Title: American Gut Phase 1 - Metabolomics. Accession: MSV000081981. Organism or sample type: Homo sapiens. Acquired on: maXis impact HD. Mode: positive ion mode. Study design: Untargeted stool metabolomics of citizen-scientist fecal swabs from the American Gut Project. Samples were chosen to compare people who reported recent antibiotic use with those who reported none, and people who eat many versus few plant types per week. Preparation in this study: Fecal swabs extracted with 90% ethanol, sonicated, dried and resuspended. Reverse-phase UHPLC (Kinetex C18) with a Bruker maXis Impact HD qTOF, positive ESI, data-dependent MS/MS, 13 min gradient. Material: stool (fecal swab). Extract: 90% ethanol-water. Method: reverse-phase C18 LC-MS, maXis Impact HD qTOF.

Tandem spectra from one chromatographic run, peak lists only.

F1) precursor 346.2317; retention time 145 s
ABUNDANT (> 20 %):
89.059,133.085,327.201,328.204
LESS ABUNDANT (5–20 %):
177.110,221.138,344.226
LOW ABUNDANCE (≤ 5 %):
134.086,283.173,329.205

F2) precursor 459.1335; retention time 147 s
ABUNDANT (> 20 %):
122.072,231.054,247.097,265.111,415.144,459.128
LESS ABUNDANT (5–20 %):
110.074,123.077,143.087,153.064,165.112,174.108,175.151,176.071,188.116,203.121,204.101,206.148,220.917,221.106,237.058,248.106,249.014,267.085,308.854,325.137,344.974,369.157,374.120,387.107,396.960,397.126,398.137,416.145,416.971,445.815

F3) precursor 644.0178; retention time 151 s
ABUNDANT (> 20 %):
158.926,196.038,230.076,235.085,245.105,248.014,270.034,271.057,286.941,302.180,310.024,338.172,366.133,411.726,412.908,454.234,456.982,487.901,489.127,506.103,529.905,554.935,556.315,564.141,565.349,568.903,597.203,602.030,604.010,607.246,622.233,622.371,640.992

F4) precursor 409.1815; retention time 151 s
ABUNDANT (> 20 %):
409.183
LOW ABUNDANCE (≤ 5 %):
83.048,117.984,122.058,123.077,128.017,154.124,163.060,173.077,188.964,246.919,248.130,269.111,275.135,300.156,303.065,310.915,311.150,314.904,317.204,318.099,338.981,351.020,351.181,358.181,364.035,364.218,367.054,369.991,374.055,387.201,401.397,406.213,407.158,407.228,407.271

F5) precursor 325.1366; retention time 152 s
ABUNDANT (> 20 %):
191.080,307.130,325.139
LESS ABUNDANT (5–20 %):
133.084,147.089,163.081,165.022,171.141,173.068,174.061,175.132,181.094,182.121,189.082,192.078,193.126,197.048,208.024,213.007,230.067,245.120,272.119,281.076,282.995,283.164,284.998,289.151,299.863,306.109,308.117,309.974,323.068,323.160,323.210

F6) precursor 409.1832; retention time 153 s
ABUNDANT (> 20 %):
407.188,409.182
LESS ABUNDANT (5–20 %):
349.185

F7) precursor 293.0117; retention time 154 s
ABUNDANT (> 20 %):
293.015
LESS ABUNDANT (5–20 %):
127.003,144.047,145.041,148.100,156.903,158.155,202.107,205.142,220.975,233.085,250.058
LOW ABUNDANCE (≤ 5 %):
104.049,149.102,157.130,161.055,176.100,208.952,212.089,225.785,238.064

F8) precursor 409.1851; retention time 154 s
ABUNDANT (> 20 %):
407.187
LESS ABUNDANT (5–20 %):
349.182,409.183

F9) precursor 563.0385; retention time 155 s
ABUNDANT (> 20 %):
293.014
LESS ABUNDANT (5–20 %):
294.014,295.014,481.262
LOW ABUNDANCE (≤ 5 %):
122.074,482.265

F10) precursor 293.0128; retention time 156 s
ABUNDANT (> 20 %):
293.011
LESS ABUNDANT (5–20 %):
115.033,136.999,144.045,145.079,168.969,176.990,184.071,193.139,204.059,208.983,234.171,237.087,248.103
LOW ABUNDANCE (≤ 5 %):
84.078,104.050,132.076,183.084,249.102,251.018,290.903,291.110

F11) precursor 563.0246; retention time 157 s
ABUNDANT (> 20 %):
293.013,294.019
LESS ABUNDANT (5–20 %):
132.030,156.076,222.131,231.094,276.142,281.014,285.101,289.079,291.152,298.894,301.074,308.988,311.025,314.134,333.120,334.104,346.730,373.016,415.247,422.160,423.088,430.891,434.959,447.398,472.127,473.016,473.265,480.245,481.261,496.263,507.139,518.553,545.817,561.132

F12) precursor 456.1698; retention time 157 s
ABUNDANT (> 20 %):
123.079,283.120,456.170
LESS ABUNDANT (5–20 %):
110.070,122.066,122.104,137.079,139.096,144.044,201.056,202.066,211.125,221.138,248.149,253.108,261.017,265.113,266.114,271.034,282.117,293.017,305.129,308.037,319.123,319.200,345.000,357.080,373.451,390.895,392.019,412.183,420.457,423.233,424.273,453.226,454.294
